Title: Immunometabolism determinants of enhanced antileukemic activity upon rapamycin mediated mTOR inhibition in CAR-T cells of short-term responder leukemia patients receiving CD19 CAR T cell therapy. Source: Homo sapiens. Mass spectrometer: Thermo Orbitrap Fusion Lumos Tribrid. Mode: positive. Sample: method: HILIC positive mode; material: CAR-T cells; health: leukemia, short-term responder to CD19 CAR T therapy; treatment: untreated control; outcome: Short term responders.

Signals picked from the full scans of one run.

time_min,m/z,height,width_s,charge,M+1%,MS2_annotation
8.06,184.0734,1.8e6,4,1,6,
8.06,701.5590,1.8e6,4,1,46,SM 34:2;O2; C39H77N2O6P [M+H]+
8.09,675.5432,2.3e6,4,1,45,SM 32:1;O2; C37H75N2O6P [M+H]+
8.09,83.0604,1.7e6,17,-,-,
8.19,181.0335,1.9e6,59,-,-,
8.27,74.0964,6.9e6,5,-,-,
8.27,524.3708,3.4e6,4,1,29,LPC 18:0; C26H54NO7P [M+H]+
8.31,74.0964,6.8e6,4,1,5,
8.32,179.0353,4.4e6,59,-,-,
8.33,496.3397,2.8e6,4,1,27,LPC 16:0; C24H50NO7P [M+H]+
8.36,74.0965,6.5e6,4,-,-,
8.41,83.0603,1.6e6,29,-,-,
8.43,74.0964,6.4e6,5,-,-,
8.45,158.1539,1.7e6,5,1,10,
8.49,627.5348,6.5e6,5,1,43,C41H71O4+
8.50,104.1070,1.2e8,5,1,0,Choline; C5H14NO [M]+
8.50,105.1101,6.8e6,5,1,2,
8.55,790.5588,2.1e6,5,1,43,
8.56,74.0964,8.2e6,9,-,-,
8.73,713.0665,2.3e6,9,1,8,
8.73,711.0696,1.8e6,9,1,10,
8.77,144.9822,2.5e7,19,1,0,
8.78,104.1070,5.5e6,5,1,6,Choline; C5H14NO [M]+
8.78,74.0965,5.3e6,2,-,-,
8.81,74.0964,6.4e6,3,1,6,
8.86,74.0964,6.6e6,5,-,-,
8.89,74.0965,3.5e6,4,-,-,
8.98,86.0964,2.7e6,32,1,6,C5H12N+
8.99,118.1226,1.9e7,32,1,7,C6H16NO+
9.07,208.1162,1.7e6,5,1,11,
9.10,144.9822,1.1e7,10,-,-,
9.29,144.9822,8.4e6,11,-,-,
9.29,146.9804,3.9e6,11,-,-,
9.38,179.0353,2.8e6,18,1,4,
9.54,199.0012,1.7e6,28,1,8,
9.55,181.0285,2.2e6,27,-,-,
9.56,140.0019,2.0e6,28,-,-,
9.60,166.0865,2.1e6,2,-,-,
9.61,119.0685,2.5e6,3,-,-,
9.62,132.0525,1.6e6,5,1,10,
9.63,104.0576,9.6e6,4,1,7,
9.63,189.0716,1.7e6,5,1,9,
9.64,167.0897,1.7e8,7,1,9,
9.64,104.0576,9.6e6,6,1,7,
9.64,144.9822,6.6e6,5,-,-,
9.65,121.0842,7.9e7,8,1,8,
9.65,166.0866,3.2e6,6,-,-,
9.65,118.0652,1.8e6,8,-,-,
9.66,371.1187,1.9e6,9,-,-,
9.67,118.0863,2.1e6,12,-,-,
9.70,122.0877,2.9e6,3,-,-,
9.72,86.0964,1.6e6,5,1,6,C5H12N+
9.73,144.9822,6.8e6,7,-,-,
9.73,146.9804,2.9e6,9,-,-,
9.74,118.0863,3.9e7,5,1,6,
9.74,132.1019,3.9e6,7,1,6,C6H14NO2+
9.74,176.1394,2.5e6,5,1,7,
9.77,146.9804,2.7e6,2,-,-,
9.79,74.0964,1.9e6,16,-,-,
9.80,218.1388,2.9e6,4,1,11,
9.81,146.9804,2.8e6,13,-,-,
9.81,106.0863,2.3e6,9,1,4,Diethanolamine; C4H11NO2 [M+H]+
9.81,269.0803,1.8e6,5,1,8,C8H17N2O6S+
9.86,265.1118,4.1e6,3,1,12,C12H17N4OS+
9.90,112.8957,2.1e6,3,-,-,
9.91,234.9174,2.1e8,5,1,4,
9.91,136.9402,1.9e8,6,1,2,
9.91,332.8943,1.8e8,5,1,6,
9.91,430.8712,3.7e7,5,1,9,
9.91,528.8480,2.6e7,5,1,10,
9.91,626.8250,1.3e7,4,1,12,
9.91,318.8786,6.2e6,5,1,5,
9.91,336.8903,5.5e6,5,1,7,
9.91,238.9133,3.2e6,5,1,5,
9.91,724.8016,2.9e6,4,1,16,
9.91,220.9016,2.5e6,5,-,-,
9.91,532.8449,2.0e6,5,1,12,
9.91,434.8677,1.9e6,5,-,-,
9.93,112.8957,2.2e6,10,-,-,
9.93,414.8974,1.7e6,6,1,10,
9.94,316.9204,3.5e6,6,1,8,
9.94,176.8754,2.2e6,11,-,-,
9.94,218.9433,2.9e6,8,1,4,
9.99,118.0863,2.9e6,8,-,-,
10.00,179.0353,1.6e6,21,-,-,
10.03,118.1226,2.4e6,8,-,-,C6H16NO+
10.06,144.9822,5.5e6,4,-,-,
10.06,106.0862,2.6e6,6,-,-,Diethanolamine; C4H11NO2 [M+H]+
10.06,146.9803,2.5e6,4,-,-,
10.08,118.0864,2.7e6,5,-,-,
10.09,140.0019,1.7e6,9,-,-,
10.13,106.0862,3.2e6,15,-,-,Diethanolamine; C4H11NO2 [M+H]+
10.13,146.9804,2.6e6,6,-,-,
10.18,74.0964,1.9e6,27,-,-,
10.20,118.1226,1.9e6,14,-,-,C6H16NO+
10.23,253.0853,5.1e6,11,1,7,C8H17N2O5S+
10.27,146.9804,2.5e6,10,-,-,
10.30,235.0748,5.5e6,9,1,9,C8H15N2O4S+
10.34,204.1230,7.1e6,5,1,9,Acetylcarnitine; C9H17NO4 [M+H]+
10.35,181.0285,2.5e6,24,1,7,
10.36,140.0019,2.4e6,18,1,5,
10.36,199.0012,2.2e6,26,-,-,
10.41,126.1365,2.8e7,4,1,5,
10.41,131.1179,5.6e6,4,1,7,1-Piperazineethanol; C6H14N2O [M+H]+
10.42,80.1310,1.4e7,2,1,4,
10.42,399.2145,6.0e6,2,-,-,
10.42,317.2115,4.6e6,2,-,-,
10.42,481.2174,3.9e6,2,-,-,
10.42,169.0941,1.7e6,3,-,-,
10.43,170.1004,7.9e7,3,1,5,
10.43,334.1066,7.3e7,2,1,10,
10.43,416.1097,2.6e7,3,1,11,
10.43,498.1125,2.3e7,3,1,13,
10.43,252.1035,1.9e7,2,1,7,
10.43,563.2202,3.0e6,2,-,-,
10.43,284.9724,2.4e6,3,-,-,
10.44,580.1154,1.6e7,2,1,16,
10.44,662.1186,6.7e6,2,1,20,
10.44,744.1214,2.9e6,2,-,-,
10.44,638.9988,1.7e6,3,-,-,
10.44,826.1238,1.7e6,3,-,-,
10.45,186.9838,2.4e6,7,-,-,
10.46,104.9974,2.1e6,6,-,-,
10.47,638.0122,6.4e6,6,-,-,
10.47,244.9540,1.8e6,9,-,-,
10.48,597.0107,1.3e8,7,1,14,
10.48,843.0186,1.7e7,6,1,23,
10.48,254.9829,1.5e7,7,1,7,
10.48,720.0149,4.6e6,6,2,64,
10.48,500.9921,3.8e6,7,-,-,
10.48,104.9955,3.4e6,6,-,-,
10.48,582.9950,2.4e6,6,-,-,
10.48,178.2868,2.0e6,5,-,-,
10.48,597.5128,1.6e6,4,-,-,
10.48,324.0409,1.6e6,8,-,-,
10.49,268.9986,1.3e9,7,1,7,
10.49,351.0015,4.4e8,7,1,9,
10.49,515.0074,2.8e8,7,1,13,
10.49,679.0133,5.5e7,7,1,18,
10.49,761.0159,3.4e7,6,1,20,
10.49,802.0175,3.3e6,6,-,-,
10.49,172.9798,2.0e6,7,-,-,
10.49,843.5209,1.7e6,5,-,-,
10.50,186.9954,6.3e8,8,1,4,
10.50,433.0045,4.2e8,7,1,11,
10.50,884.0197,2.0e6,5,2,65,
10.50,761.5178,1.8e6,5,-,-,
10.51,104.9923,3.3e8,8,1,2,
10.51,418.9892,4.7e6,7,-,-,
10.51,336.9860,3.7e6,7,-,-,
10.51,679.5151,1.9e6,6,-,-,
10.51,160.0345,1.7e6,6,-,-,
10.52,638.5139,2.0e6,6,-,-,
10.56,415.9951,1.2e7,3,1,8,
10.56,497.9979,9.1e6,3,1,13,
10.56,580.0007,6.8e6,3,1,14,
10.56,662.0037,2.8e6,3,-,-,
10.56,556.9953,2.5e6,9,-,-,
10.57,126.0219,3.9e7,4,1,2,
10.57,169.9858,3.0e7,4,1,2,
10.57,333.9920,2.2e7,3,1,6,
10.57,251.9890,1.6e7,4,1,4,
10.57,148.0039,1.3e7,4,-,-,
10.57,398.9855,3.1e6,3,-,-,
10.57,480.9884,2.1e6,3,-,-,
10.58,316.9825,4.0e6,3,-,-,
10.62,284.9725,1.8e6,9,-,-,
10.62,297.9888,1.6e6,8,-,-,
10.63,144.9822,3.0e6,7,-,-,
10.68,353.0106,2.8e6,3,1,15,
10.69,271.0079,4.8e6,3,1,7,
10.69,174.0138,3.1e6,4,1,6,
10.70,189.0048,1.1e7,7,1,5,
10.71,355.0204,6.7e6,6,1,8,
10.71,318.0475,2.0e6,4,1,10,
10.72,167.0229,2.6e7,5,1,5,
10.72,333.0386,1.1e7,5,1,10,
10.72,311.0567,9.1e6,5,1,9,
10.72,194.1176,1.6e6,15,-,-,
10.73,521.0357,2.4e6,6,1,14,
10.74,499.0539,2.8e6,5,1,13,
10.77,118.1226,1.7e6,20,-,-,C6H16NO+
10.79,268.9986,2.5e7,6,1,7,
10.80,351.0015,5.3e6,5,1,10,
10.80,433.0045,2.8e6,5,1,11,
10.84,167.0229,8.3e6,4,1,4,
10.84,333.0385,2.8e6,2,1,10,
10.84,355.0203,2.2e6,2,1,9,
10.84,311.0567,1.8e6,2,1,22,
10.85,363.0647,3.6e6,4,1,5,
10.85,341.0827,3.6e6,4,1,6,
10.85,385.0466,2.3e6,4,1,5,
10.88,197.0492,3.3e7,4,-,-,
10.88,349.1272,1.1e7,3,-,-,
10.88,371.1090,9.1e6,4,-,-,
10.88,219.0313,7.7e6,4,-,-,
10.88,393.0912,4.5e6,4,-,-,
10.88,415.0731,2.5e6,4,-,-,
10.91,457.1297,2.1e6,2,-,-,
10.92,283.0699,1.4e7,9,1,9,
